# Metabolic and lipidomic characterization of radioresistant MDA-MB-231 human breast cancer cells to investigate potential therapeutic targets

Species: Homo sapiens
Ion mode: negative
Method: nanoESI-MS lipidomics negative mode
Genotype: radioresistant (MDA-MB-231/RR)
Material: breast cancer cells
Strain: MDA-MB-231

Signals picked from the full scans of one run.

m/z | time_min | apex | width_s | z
785.3 | 0.01 | 8.0e3 | 3 | -
807.3 | 0.02 | 7.4e3 | 5 | -
564.9 | 0.03 | 1.4e4 | 5 | -
561.6 | 0.04 | 7.6e3 | 4 | -
561.0 | 0.04 | 7.5e3 | 6 | -
537.2 | 0.04 | 1.3e4 | 1 | -
562.3 | 0.04 | 1.2e4 | 7 | -
564.1 | 0.04 | 1.2e4 | 5 | -
886.6 | 0.05 | 7.2e3 | 11 | -
594.2 | 0.05 | 1.2e4 | 3 | -
585.1 | 0.06 | 1.5e4 | 4 | -
558.8 | 0.06 | 7.4e3 | 7 | -
789.0 | 0.06 | 7.4e3 | 2 | -
789.3 | 0.06 | 7.3e3 | 7 | -
760.5 | 0.07 | 8.0e3 | 5 | -
536.3 | 0.07 | 7.6e3 | 6 | -
788.2 | 0.07 | 1.4e4 | 5 | -
610.1 | 0.07 | 8.3e3 | 9 | -
563.7 | 0.07 | 1.0e4 | 4 | -
885.6 | 0.08 | 1.1e4 | 6 | -
566.1 | 0.08 | 9.4e3 | 4 | -
584.7 | 0.08 | 1.4e4 | 3 | -
563.2 | 0.09 | 1.7e4 | 5 | -
568.1 | 0.09 | 7.3e3 | 7 | 1
594.1 | 0.09 | 1.3e4 | 6 | -
787.9 | 0.09 | 9.3e3 | 2 | -
596.2 | 0.09 | 7.8e3 | 8 | -
785.5 | 0.09 | 9.2e3 | 4 | -
786.2 | 0.10 | 1.3e4 | 1 | -
566.1 | 0.11 | 9.6e3 | 6 | 1
563.5 | 0.11 | 1.4e4 | 1 | -
587.1 | 0.12 | 1.0e4 | 4 | -
760.1 | 0.12 | 8.1e3 | 1 | -
584.7 | 0.12 | 1.4e4 | 3 | -
785.5 | 0.12 | 8.1e3 | 1 | -
563.0 | 0.13 | 1.7e4 | 3 | -
565.2 | 0.13 | 1.3e4 | 5 | -
748.6 | 0.13 | 7.3e3 | 4 | -
537.0 | 0.13 | 1.4e4 | 7 | -
564.1 | 0.13 | 1.3e4 | 5 | -
535.0 | 0.13 | 9.5e3 | 8 | -
616.2 | 0.13 | 7.7e3 | 3 | -
788.4 | 0.14 | 1.4e4 | 7 | -
616.1 | 0.14 | 8.4e3 | 7 | -
885.6 | 0.14 | 1.2e4 | 8 | -
760.5 | 0.14 | 8.6e3 | 4 | -
760.1 | 0.14 | 8.3e3 | 2 | -
596.2 | 0.14 | 7.9e3 | 6 | -
759.7 | 0.14 | 7.6e3 | 6 | -
747.6 | 0.14 | 1.0e4 | 7 | -
535.0 | 0.14 | 8.6e3 | 12 | -
785.8 | 0.14 | 1.4e4 | 10 | -
565.8 | 0.14 | 7.5e3 | 2 | -
584.9 | 0.15 | 1.4e4 | 7 | -
585.2 | 0.15 | 1.5e4 | 3 | -
760.1 | 0.16 | 1.1e4 | 8 | -
747.5 | 0.17 | 8.7e3 | 5 | -
563.2 | 0.17 | 1.6e4 | 3 | -
786.0 | 0.17 | 1.4e4 | 2 | -
582.9 | 0.17 | 7.1e3 | 10 | -
788.4 | 0.18 | 1.6e4 | 11 | -
562.7 | 0.18 | 1.5e4 | 2 | -
558.9 | 0.19 | 7.7e3 | 6 | -
563.9 | 0.19 | 1.3e4 | 9 | -
615.9 | 0.19 | 7.5e3 | 5 | -
608.1 | 0.19 | 7.1e3 | 4 | -
594.1 | 0.20 | 1.2e4 | 5 | -
786.9 | 0.20 | 1.0e4 | 8 | -
759.7 | 0.20 | 7.1e3 | 7 | -
564.9 | 0.20 | 1.3e4 | 15 | -
788.1 | 0.20 | 1.0e4 | 1 | -
559.0 | 0.20 | 7.1e3 | 8 | -
537.2 | 0.20 | 1.3e4 | 5 | -
563.8 | 0.20 | 1.1e4 | 1 | -
537.0 | 0.21 | 1.3e4 | 14 | -
786.4 | 0.21 | 1.3e4 | 4 | -
885.6 | 0.21 | 1.2e4 | 7 | -
566.1 | 0.21 | 9.6e3 | 9 | -
786.2 | 0.21 | 1.4e4 | 9 | -
587.2 | 0.21 | 8.9e3 | 4 | -
760.6 | 0.22 | 7.8e3 | 5 | -
585.6 | 0.22 | 9.2e3 | 6 | -
536.7 | 0.22 | 1.1e4 | 6 | -
562.4 | 0.22 | 7.7e3 | 2 | -
596.2 | 0.22 | 7.3e3 | 9 | -
748.5 | 0.23 | 7.4e3 | 6 | -
584.9 | 0.23 | 1.5e4 | 12 | -
564.9 | 0.23 | 1.2e4 | 7 | -
584.1 | 0.23 | 8.9e3 | 6 | -
789.3 | 0.23 | 7.4e3 | 9 | -
566.0 | 0.24 | 9.1e3 | 8 | -
807.3 | 0.24 | 7.4e3 | 3 | -
616.1 | 0.24 | 7.2e3 | 4 | 1
562.4 | 0.24 | 9.7e3 | 1 | -
585.4 | 0.25 | 1.2e4 | 2 | -
807.9 | 0.25 | 7.8e3 | 6 | -
584.5 | 0.25 | 1.6e4 | 9 | -
535.2 | 0.25 | 9.6e3 | 3 | -
586.9 | 0.26 | 9.6e3 | 10 | -
563.2 | 0.26 | 1.6e4 | 3 | -
807.4 | 0.26 | 7.2e3 | 6 | -
747.6 | 0.27 | 8.9e3 | 8 | -
566.4 | 0.27 | 8.1e3 | 2 | -
787.3 | 0.27 | 8.5e3 | 5 | -
561.1 | 0.27 | 7.5e3 | 13 | -
886.7 | 0.27 | 7.3e3 | 2 | 1
760.1 | 0.28 | 8.9e3 | 16 | -
612.1 | 0.28 | 7.2e3 | 11 | -
562.0 | 0.28 | 8.5e3 | 12 | -
747.6 | 0.29 | 8.5e3 | 4 | -
787.6 | 0.29 | 9.3e3 | 7 | -
568.2 | 0.29 | 7.4e3 | 6 | -
785.3 | 0.29 | 7.8e3 | 3 | -
563.0 | 0.30 | 1.7e4 | 11 | -
565.0 | 0.30 | 1.3e4 | 7 | -
537.2 | 0.30 | 1.2e4 | 3 | -
594.2 | 0.30 | 1.3e4 | 10 | -
564.0 | 0.30 | 1.2e4 | 12 | -
562.5 | 0.30 | 1.3e4 | 4 | -
585.2 | 0.31 | 1.2e4 | 1 | -
885.5 | 0.31 | 1.1e4 | 5 | 1
610.3 | 0.31 | 7.8e3 | 19 | -
608.9 | 0.31 | 7.4e3 | 3 | -
747.7 | 0.31 | 7.3e3 | 1 | -
807.6 | 0.31 | 7.9e3 | 6 | -
785.5 | 0.31 | 9.6e3 | 4 | -
616.0 | 0.32 | 8.0e3 | 15 | 1
789.4 | 0.32 | 8.0e3 | 10 | -
760.1 | 0.32 | 7.5e3 | 1 | -
563.3 | 0.32 | 1.5e4 | 1 | -
566.1 | 0.32 | 8.9e3 | 6 | -
558.8 | 0.32 | 7.0e3 | 6 | -
615.9 | 0.32 | 8.0e3 | 6 | 1
747.6 | 0.33 | 1.0e4 | 3 | -
562.1 | 0.33 | 8.2e3 | 3 | -
536.2 | 0.33 | 7.2e3 | 4 | -
760.4 | 0.34 | 8.9e3 | 8 | -
586.8 | 0.34 | 8.9e3 | 19 | -
535.2 | 0.34 | 8.3e3 | 5 | -
787.7 | 0.35 | 9.8e3 | 9 | -
786.5 | 0.35 | 1.2e4 | 4 | -
747.6 | 0.35 | 9.6e3 | 4 | -
568.2 | 0.35 | 7.3e3 | 8 | -
582.6 | 0.35 | 7.2e3 | 14 | -
563.1 | 0.36 | 1.7e4 | 3 | -
788.4 | 0.36 | 1.5e4 | 12 | -
786.0 | 0.36 | 1.4e4 | 11 | -
562.3 | 0.36 | 1.2e4 | 5 | -
594.2 | 0.36 | 1.1e4 | 4 | 1
566.2 | 0.36 | 8.6e3 | 6 | -
587.1 | 0.36 | 8.1e3 | 2 | -
609.1 | 0.36 | 7.0e3 | 8 | -
582.8 | 0.36 | 7.0e3 | 13 | -
786.2 | 0.37 | 1.3e4 | 8 | -
537.3 | 0.37 | 9.3e3 | 1 | -
559.1 | 0.37 | 7.7e3 | 9 | -
564.0 | 0.37 | 1.4e4 | 10 | -
565.0 | 0.37 | 1.2e4 | 8 | -
564.3 | 0.38 | 1.2e4 | 1 | -
593.9 | 0.38 | 8.9e3 | 1 | -
534.8 | 0.38 | 7.6e3 | 4 | -
565.3 | 0.38 | 1.1e4 | 1 | -
584.8 | 0.38 | 1.5e4 | 24 | 1
537.0 | 0.39 | 1.4e4 | 7 | -
536.4 | 0.39 | 7.6e3 | 1 | -
616.2 | 0.39 | 7.3e3 | 8 | -
592.2 | 0.39 | 7.1e3 | 7 | -
562.9 | 0.40 | 1.6e4 | 3 | -
786.8 | 0.40 | 1.2e4 | 14 | -
787.1 | 0.40 | 9.4e3 | 11 | -
565.9 | 0.40 | 7.6e3 | 3 | -
610.9 | 0.40 | 7.2e3 | 12 | -
785.1 | 0.40 | 7.1e3 | 5 | -
594.1 | 0.40 | 1.3e4 | 8 | -
596.2 | 0.41 | 8.6e3 | 8 | 1
537.1 | 0.41 | 1.1e4 | 1 | -
568.3 | 0.41 | 7.5e3 | 2 | 1
610.0 | 0.41 | 7.1e3 | 6 | -
747.5 | 0.41 | 9.6e3 | 2 | -
785.9 | 0.42 | 1.3e4 | 7 | -
789.2 | 0.42 | 7.7e3 | 4 | -
787.6 | 0.42 | 9.4e3 | 6 | -
584.1 | 0.42 | 9.2e3 | 7 | -
760.7 | 0.42 | 7.6e3 | 2 | -
807.8 | 0.42 | 7.2e3 | 13 | -
807.6 | 0.43 | 8.0e3 | 7 | -
786.9 | 0.43 | 8.7e3 | 6 | -
807.2 | 0.43 | 7.0e3 | 7 | -
885.6 | 0.43 | 1.2e4 | 10 | 1
747.6 | 0.44 | 9.2e3 | 4 | -
760.4 | 0.44 | 8.2e3 | 5 | 1
563.1 | 0.44 | 1.6e4 | 4 | -
537.0 | 0.44 | 1.4e4 | 9 | 1
535.1 | 0.44 | 8.5e3 | 7 | -
789.4 | 0.45 | 7.4e3 | 15 | -
885.6 | 0.45 | 1.1e4 | 3 | -
566.1 | 0.46 | 8.8e3 | 6 | -
610.8 | 0.46 | 7.9e3 | 17 | -
565.1 | 0.47 | 1.4e4 | 6 | -
564.0 | 0.47 | 1.2e4 | 8 | -
887.6 | 0.47 | 7.8e3 | 7 | -
807.7 | 0.47 | 7.1e3 | 2 | -
562.2 | 0.47 | 7.8e3 | 3 | -
616.3 | 0.47 | 7.3e3 | 1 | -
535.6 | 0.48 | 8.6e3 | 10 | -
818.5 | 0.48 | 7.0e3 | 6 | -
593.8 | 0.49 | 8.2e3 | 1 | -
747.8 | 0.49 | 7.0e3 | 1 | -
786.0 | 0.49 | 1.4e4 | 13 | -
785.8 | 0.49 | 1.2e4 | 6 | -
788.4 | 0.49 | 1.5e4 | 11 | 1
718.6 | 0.49 | 7.9e3 | 3 | -
584.9 | 0.50 | 1.5e4 | 7 | -
760.0 | 0.50 | 9.2e3 | 17 | -
583.0 | 0.50 | 8.1e3 | 9 | -
566.2 | 0.50 | 8.9e3 | 3 | -
562.3 | 0.51 | 1.1e4 | 10 | -
807.8 | 0.51 | 8.2e3 | 15 | 1
761.4 | 0.51 | 7.5e3 | 9 | -
586.8 | 0.51 | 9.3e3 | 18 | -
759.7 | 0.51 | 7.9e3 | 6 | -
885.6 | 0.51 | 1.0e4 | 1 | 1
608.3 | 0.51 | 7.2e3 | 5 | -
747.6 | 0.52 | 7.9e3 | 5 | 1
536.2 | 0.52 | 7.4e3 | 8 | -
885.6 | 0.52 | 1.2e4 | 4 | 1
787.1 | 0.52 | 8.7e3 | 3 | -
787.2 | 0.52 | 8.8e3 | 5 | -
584.1 | 0.52 | 8.3e3 | 6 | -
790.3 | 0.52 | 7.3e3 | 5 | -
611.0 | 0.52 | 7.4e3 | 13 | -
568.1 | 0.52 | 7.3e3 | 8 | -
788.5 | 0.53 | 1.6e4 | 4 | -
563.9 | 0.53 | 1.2e4 | 8 | -
595.3 | 0.53 | 7.2e3 | 3 | -
586.8 | 0.53 | 7.2e3 | 2 | -
563.0 | 0.53 | 1.7e4 | 8 | -
788.6 | 0.53 | 1.3e4 | 1 | -
596.2 | 0.54 | 8.0e3 | 6 | -
596.3 | 0.54 | 7.6e3 | 4 | -
747.6 | 0.54 | 9.9e3 | 14 | -
566.3 | 0.54 | 8.4e3 | 2 | -
535.0 | 0.54 | 8.3e3 | 14 | -
760.5 | 0.54 | 9.1e3 | 7 | -
534.8 | 0.54 | 7.2e3 | 3 | -
562.7 | 0.54 | 1.2e4 | 1 | -
789.4 | 0.54 | 7.0e3 | 6 | -
585.1 | 0.55 | 1.4e4 | 7 | 1
583.0 | 0.55 | 7.0e3 | 6 | -
885.6 | 0.56 | 1.1e4 | 5 | -
537.0 | 0.56 | 1.3e4 | 10 | -
564.1 | 0.57 | 1.3e4 | 15 | -
807.4 | 0.57 | 7.0e3 | 14 | -
760.3 | 0.57 | 1.0e4 | 7 | -
748.5 | 0.57 | 7.4e3 | 5 | 1
786.2 | 0.57 | 1.4e4 | 6 | -
787.8 | 0.57 | 1.3e4 | 5 | -
594.2 | 0.57 | 1.2e4 | 5 | -
616.0 | 0.57 | 9.1e3 | 6 | -
808.3 | 0.57 | 7.1e3 | 14 | -
584.2 | 0.58 | 1.0e4 | 8 | -
585.6 | 0.58 | 8.5e3 | 4 | -
789.4 | 0.58 | 8.2e3 | 6 | 1
565.6 | 0.58 | 7.3e3 | 3 | -
536.5 | 0.58 | 1.0e4 | 5 | -
760.6 | 0.58 | 8.2e3 | 2 | -
564.3 | 0.59 | 1.0e4 | 1 | -
562.1 | 0.59 | 8.1e3 | 7 | -
565.0 | 0.59 | 1.4e4 | 9 | -
747.7 | 0.60 | 8.7e3 | 2 | -
788.0 | 0.60 | 1.3e4 | 4 | -
612.2 | 0.60 | 7.6e3 | 10 | -
748.7 | 0.60 | 7.4e3 | 2 | 1
788.4 | 0.60 | 1.8e4 | 6 | -
785.5 | 0.60 | 1.1e4 | 4 | -
535.2 | 0.60 | 1.0e4 | 4 | -
592.2 | 0.61 | 7.2e3 | 7 | -
563.0 | 0.61 | 1.7e4 | 11 | -
586.0 | 0.61 | 8.6e3 | 13 | -
616.0 | 0.61 | 7.7e3 | 4 | 1
578.1 | 0.61 | 7.4e3 | 10 | 1
596.2 | 0.62 | 7.3e3 | 4 | -
885.6 | 0.62 | 1.2e4 | 2 | -
585.1 | 0.63 | 1.5e4 | 4 | -
536.7 | 0.63 | 9.8e3 | 1 | -
562.5 | 0.63 | 1.2e4 | 3 | -
807.9 | 0.63 | 7.5e3 | 13 | -
887.6 | 0.63 | 7.0e3 | 3 | -
612.0 | 0.63 | 7.0e3 | 13 | -
565.3 | 0.63 | 1.3e4 | 3 | -
616.3 | 0.63 | 7.3e3 | 1 | -
748.5 | 0.63 | 7.2e3 | 5 | -
535.9 | 0.63 | 7.0e3 | 5 | -
616.1 | 0.64 | 7.4e3 | 5 | -
610.2 | 0.64 | 7.8e3 | 9 | -
565.0 | 0.64 | 1.3e4 | 9 | -
563.2 | 0.64 | 1.7e4 | 7 | -
537.1 | 0.64 | 1.4e4 | 6 | -
818.4 | 0.65 | 7.0e3 | 6 | -
534.9 | 0.65 | 9.1e3 | 4 | -
885.6 | 0.65 | 1.0e4 | 3 | -
611.0 | 0.65 | 8.1e3 | 13 | -
786.0 | 0.66 | 1.3e4 | 10 | -
584.6 | 0.66 | 1.4e4 | 6 | -
596.2 | 0.66 | 8.5e3 | 5 | 1
578.1 | 0.66 | 7.6e3 | 8 | -
564.4 | 0.67 | 1.2e4 | 19 | -
587.0 | 0.67 | 9.5e3 | 11 | -
562.0 | 0.67 | 7.5e3 | 7 | -
562.6 | 0.67 | 1.2e4 | 2 | -
786.7 | 0.67 | 1.1e4 | 8 | -
565.0 | 0.68 | 1.3e4 | 3 | -
788.2 | 0.68 | 1.2e4 | 3 | -
586.9 | 0.68 | 8.4e3 | 4 | -
566.3 | 0.68 | 7.7e3 | 1 | -
786.3 | 0.68 | 1.4e4 | 3 | 1
584.4 | 0.68 | 1.2e4 | 4 | -
610.3 | 0.68 | 8.3e3 | 13 | -
616.0 | 0.68 | 8.0e3 | 7 | -
608.7 | 0.68 | 7.0e3 | 11 | -
584.9 | 0.69 | 1.6e4 | 3 | -
885.6 | 0.69 | 1.2e4 | 6 | -
807.4 | 0.69 | 7.7e3 | 9 | -
586.9 | 0.69 | 1.0e4 | 4 | -
537.1 | 0.70 | 1.3e4 | 6 | -
566.2 | 0.70 | 8.8e3 | 6 | -
594.3 | 0.70 | 1.1e4 | 2 | -
561.2 | 0.70 | 7.1e3 | 9 | -
593.7 | 0.70 | 7.9e3 | 2 | -
887.6 | 0.70 | 7.0e3 | 3 | -
584.1 | 0.70 | 9.2e3 | 7 | -
788.3 | 0.70 | 1.4e4 | 5 | 1
596.2 | 0.70 | 8.5e3 | 4 | -
561.6 | 0.70 | 7.4e3 | 13 | -
582.9 | 0.71 | 7.0e3 | 12 | -
564.4 | 0.71 | 1.1e4 | 4 | -
785.5 | 0.71 | 1.0e4 | 6 | -
536.3 | 0.72 | 9.7e3 | 9 | -
537.0 | 0.72 | 1.3e4 | 3 | -
885.7 | 0.72 | 1.1e4 | 1 | 1
610.9 | 0.72 | 7.6e3 | 17 | -
761.0 | 0.73 | 7.3e3 | 10 | -
616.0 | 0.73 | 8.1e3 | 11 | -
785.7 | 0.73 | 1.3e4 | 8 | -
759.9 | 0.73 | 8.3e3 | 6 | -
562.9 | 0.74 | 1.5e4 | 3 | -
564.4 | 0.74 | 1.2e4 | 2 | -
760.4 | 0.74 | 9.0e3 | 5 | -
787.4 | 0.74 | 8.6e3 | 3 | -
583.1 | 0.74 | 8.2e3 | 3 | -
578.1 | 0.74 | 7.3e3 | 10 | -
535.4 | 0.74 | 8.7e3 | 3 | -
564.0 | 0.74 | 1.2e4 | 7 | -
587.0 | 0.74 | 9.6e3 | 6 | -
760.4 | 0.75 | 9.5e3 | 2 | -
559.0 | 0.75 | 7.5e3 | 1 | -
789.1 | 0.75 | 9.3e3 | 9 | -
596.2 | 0.75 | 7.7e3 | 3 | -
887.7 | 0.75 | 7.2e3 | 1 | -
788.5 | 0.75 | 1.4e4 | 4 | -
788.0 | 0.76 | 1.1e4 | 2 | -
559.0 | 0.76 | 7.6e3 | 2 | -
594.3 | 0.76 | 1.1e4 | 2 | -
562.3 | 0.76 | 9.9e3 | 9 | -
585.0 | 0.76 | 1.3e4 | 9 | -
565.2 | 0.76 | 1.2e4 | 1 | -
885.7 | 0.77 | 1.0e4 | 1 | -
564.6 | 0.77 | 9.8e3 | 1 | -
537.0 | 0.77 | 1.3e4 | 5 | -
584.6 | 0.77 | 1.3e4 | 4 | -
594.1 | 0.77 | 1.3e4 | 13 | -
535.1 | 0.77 | 9.1e3 | 12 | -
887.6 | 0.77 | 7.0e3 | 9 | 1
610.2 | 0.77 | 8.1e3 | 8 | -
561.9 | 0.78 | 7.5e3 | 9 | -
563.0 | 0.78 | 1.8e4 | 7 | -
785.9 | 0.78 | 1.4e4 | 7 | -
788.0 | 0.78 | 1.3e4 | 1 | -
807.8 | 0.78 | 8.6e3 | 18 | -
561.0 | 0.78 | 7.2e3 | 8 | -
564.9 | 0.78 | 1.3e4 | 12 | -
564.7 | 0.78 | 8.8e3 | 1 | -
582.9 | 0.78 | 7.2e3 | 15 | -
608.2 | 0.79 | 7.6e3 | 12 | -
558.8 | 0.79 | 7.3e3 | 8 | -
886.6 | 0.79 | 7.5e3 | 10 | -
615.8 | 0.79 | 7.2e3 | 3 | -
788.4 | 0.79 | 1.6e4 | 6 | 1
787.6 | 0.80 | 8.0e3 | 1 | -
566.0 | 0.80 | 9.8e3 | 9 | -
747.6 | 0.80 | 9.7e3 | 6 | -
807.8 | 0.80 | 7.6e3 | 12 | -
586.5 | 0.80 | 9.0e3 | 10 | -
610.3 | 0.81 | 7.2e3 | 9 | -
788.7 | 0.81 | 1.2e4 | 1 | -
566.4 | 0.81 | 8.1e3 | 3 | -
564.1 | 0.81 | 1.4e4 | 7 | -
760.9 | 0.81 | 7.5e3 | 4 | -
568.2 | 0.81 | 7.2e3 | 6 | -
536.6 | 0.81 | 8.6e3 | 3 | -
